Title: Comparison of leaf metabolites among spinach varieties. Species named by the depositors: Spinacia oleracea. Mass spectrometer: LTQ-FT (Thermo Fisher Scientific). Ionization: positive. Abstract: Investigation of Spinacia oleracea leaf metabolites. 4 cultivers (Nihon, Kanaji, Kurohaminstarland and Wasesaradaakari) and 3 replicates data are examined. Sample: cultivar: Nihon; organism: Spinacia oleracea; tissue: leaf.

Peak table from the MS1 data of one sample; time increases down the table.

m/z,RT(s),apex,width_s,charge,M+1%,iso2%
633.916,1024,5.5e4,8,-,-,-
633.715,1025,1.0e5,8,-,-,-
633.314,1025,6.4e4,10,-,-,-
235.180,1038,1.4e5,112,1,20,-
1095.474,1038,9.5e4,9,-,-,-
1095.274,1038,9.1e4,9,-,-,-
1095.674,1038,6.3e4,9,-,-,-
550.176,1038,5.4e4,21,-,-,-
376.038,1041,2.4e5,24,1,15,79
380.032,1041,6.3e4,26,-,-,-
657.166,1043,2.6e5,9,1,30,-
833.234,1054,1.5e5,9,1,39,-
380.032,1074,5.9e4,52,-,-,-
376.038,1076,2.7e5,29,-,-,-
341.162,1076,2.2e5,5,-,-,-
378.035,1076,2.0e5,73,-,-,-
810.414,1076,1.6e5,682,-,-,-
951.261,1076,7.1e4,9,-,-,-
340.829,1077,9.8e5,9,-,-,-
510.739,1077,3.5e5,9,2,55,-
331.485,1077,2.5e5,6,3,33,-
496.724,1077,1.1e5,8,2,49,-
344.134,1085,6.8e4,17,-,-,-
1048.387,1088,1.9e6,8,3,185,-
1157.087,1088,2.1e5,8,3,191,-
1258.665,1088,1.9e5,8,-,-,-
1258.864,1088,1.5e5,8,-,-,-
786.792,1088,1.1e5,8,2,91,-
1048.607,1088,9.9e4,8,2,65,-
1258.062,1088,9.9e4,6,-,-,-
1048.941,1088,9.1e4,8,-,-,-
1259.264,1088,8.6e4,8,-,-,-
796.279,1088,8.2e4,11,-,-,-
1049.754,1088,7.7e4,6,-,-,-
524.363,1088,7.3e4,8,3,54,-
787.043,1088,7.2e4,11,2,77,-
1259.466,1088,6.6e4,8,-,-,-
637.425,1088,6.4e4,13,-,-,-
524.530,1088,6.1e4,8,-,-,-
235.180,1090,1.6e5,22,-,-,-
